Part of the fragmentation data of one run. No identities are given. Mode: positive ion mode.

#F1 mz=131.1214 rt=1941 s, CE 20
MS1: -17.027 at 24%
86.097 : 999

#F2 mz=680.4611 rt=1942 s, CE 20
665.463 : 154
664.459 : 439
663.452 : 999
607.391 : 161

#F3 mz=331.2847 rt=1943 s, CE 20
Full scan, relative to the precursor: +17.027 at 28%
149.025 : 446
91.055 : 999

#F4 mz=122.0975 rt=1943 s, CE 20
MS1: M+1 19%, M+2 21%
122.098 : 999

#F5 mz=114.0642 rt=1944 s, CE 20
114.066 : 999
70.065 : 883

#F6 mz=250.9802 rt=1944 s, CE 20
241.987 : 822
223.977 : 999
196.967 : 508

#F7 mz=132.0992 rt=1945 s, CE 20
89.072 : 227
86.097 : 999

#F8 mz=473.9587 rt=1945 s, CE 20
473.959 : 999
464.956 : 779

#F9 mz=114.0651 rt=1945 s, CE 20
114.067 : 838
70.066 : 999

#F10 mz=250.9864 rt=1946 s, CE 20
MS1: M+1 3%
250.987 : 441
241.987 : 999
223.977 : 948
196.965 : 784

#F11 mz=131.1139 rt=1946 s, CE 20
86.097 : 999
69.070 : 195

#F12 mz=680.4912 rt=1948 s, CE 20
665.456 : 122
664.456 : 492
663.454 : 999
607.393 : 215

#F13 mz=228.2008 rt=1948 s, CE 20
95.085 : 999
81.070 : 651
67.055 : 593

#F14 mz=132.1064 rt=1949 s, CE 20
89.071 : 292
86.097 : 999

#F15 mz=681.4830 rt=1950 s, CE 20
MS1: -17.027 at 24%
664.459 : 500
663.453 : 999
607.391 : 264

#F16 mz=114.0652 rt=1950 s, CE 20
114.068 : 703
70.065 : 999

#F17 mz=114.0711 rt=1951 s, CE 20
70.066 : 999

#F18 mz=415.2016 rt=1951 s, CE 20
119.086 : 999

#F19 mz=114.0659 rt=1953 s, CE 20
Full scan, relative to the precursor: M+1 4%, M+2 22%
114.067 : 999
70.065 : 883

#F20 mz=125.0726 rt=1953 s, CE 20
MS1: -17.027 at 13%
125.073 : 999

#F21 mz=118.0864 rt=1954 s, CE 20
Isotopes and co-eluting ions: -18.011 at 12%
72.081 : 999

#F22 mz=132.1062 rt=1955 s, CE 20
89.071 : 291
86.097 : 999

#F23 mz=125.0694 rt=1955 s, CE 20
125.072 : 999
84.045 : 769

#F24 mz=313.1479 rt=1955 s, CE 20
297.278 : 263
91.054 : 999

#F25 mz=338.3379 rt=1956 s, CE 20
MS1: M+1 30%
338.340 : 999
90.055 : 974

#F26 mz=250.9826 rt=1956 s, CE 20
241.986 : 792
223.977 : 999
196.967 : 759

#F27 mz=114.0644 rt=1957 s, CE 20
114.067 : 673
70.065 : 999

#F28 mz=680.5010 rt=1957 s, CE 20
665.464 : 106
664.458 : 412
663.454 : 999
608.400 : 97
607.389 : 186

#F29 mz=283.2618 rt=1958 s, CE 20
73.029 : 999

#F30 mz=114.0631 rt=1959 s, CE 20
114.067 : 999
70.065 : 955

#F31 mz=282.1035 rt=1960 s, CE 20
73.030 : 999

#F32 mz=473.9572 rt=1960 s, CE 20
473.957 : 999

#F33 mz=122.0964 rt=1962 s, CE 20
122.097 : 999

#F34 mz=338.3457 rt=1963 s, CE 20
338.341 : 699
90.054 : 999

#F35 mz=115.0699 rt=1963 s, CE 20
72.081 : 999
70.065 : 631

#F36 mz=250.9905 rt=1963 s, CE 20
250.988 : 509
241.987 : 891
223.978 : 999
196.966 : 721

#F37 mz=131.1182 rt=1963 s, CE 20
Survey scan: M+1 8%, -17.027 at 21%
86.097 : 999

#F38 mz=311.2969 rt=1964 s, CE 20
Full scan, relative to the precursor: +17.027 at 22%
149.025 : 245
91.055 : 999

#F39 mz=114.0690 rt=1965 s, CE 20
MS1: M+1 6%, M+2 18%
114.066 : 645
70.065 : 999

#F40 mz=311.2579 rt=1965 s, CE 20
297.278 : 332
149.025 : 476
91.055 : 999
81.070 : 313

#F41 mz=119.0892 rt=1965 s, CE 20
72.081 : 999

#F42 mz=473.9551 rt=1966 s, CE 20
473.957 : 999
464.959 : 840

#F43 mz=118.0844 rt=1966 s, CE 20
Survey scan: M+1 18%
72.081 : 999

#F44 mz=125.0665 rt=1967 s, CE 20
125.072 : 999

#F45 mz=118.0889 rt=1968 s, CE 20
72.081 : 999

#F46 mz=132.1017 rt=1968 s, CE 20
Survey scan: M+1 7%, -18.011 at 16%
86.097 : 999

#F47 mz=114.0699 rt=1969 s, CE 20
114.067 : 782
70.065 : 999

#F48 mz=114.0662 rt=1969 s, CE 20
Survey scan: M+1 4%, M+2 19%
114.066 : 764
70.066 : 999

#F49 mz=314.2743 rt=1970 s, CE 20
279.231 : 229
149.026 : 308
91.055 : 999
81.070 : 244

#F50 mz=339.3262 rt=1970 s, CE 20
90.055 : 999

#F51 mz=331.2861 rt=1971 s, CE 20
149.024 : 476
91.055 : 999

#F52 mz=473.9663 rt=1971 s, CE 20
464.958 : 999

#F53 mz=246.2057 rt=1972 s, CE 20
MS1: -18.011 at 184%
246.207 : 999

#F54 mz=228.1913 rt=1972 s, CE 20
109.102 : 999
95.085 : 918
83.086 : 464
67.055 : 578

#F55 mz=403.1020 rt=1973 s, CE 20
385.081 : 999

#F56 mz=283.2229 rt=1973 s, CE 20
282.101 : 999

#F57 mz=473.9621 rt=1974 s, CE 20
473.956 : 985
464.959 : 999

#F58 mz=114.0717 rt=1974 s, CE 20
70.065 : 999

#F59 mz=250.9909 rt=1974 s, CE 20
250.988 : 585
241.987 : 999
223.976 : 896
196.966 : 563

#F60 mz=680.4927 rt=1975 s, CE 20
665.454 : 145
664.457 : 393
663.455 : 999
607.393 : 195

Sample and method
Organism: Homo sapiens
Acquired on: Bruker Impact II QqTOF
Clinical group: compensated NAFLD-related cirrhosis
Material: serum
Method: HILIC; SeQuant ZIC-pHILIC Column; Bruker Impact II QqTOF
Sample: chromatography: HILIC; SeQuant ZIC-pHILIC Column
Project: Cirrhosis-related metabolomics study
Repository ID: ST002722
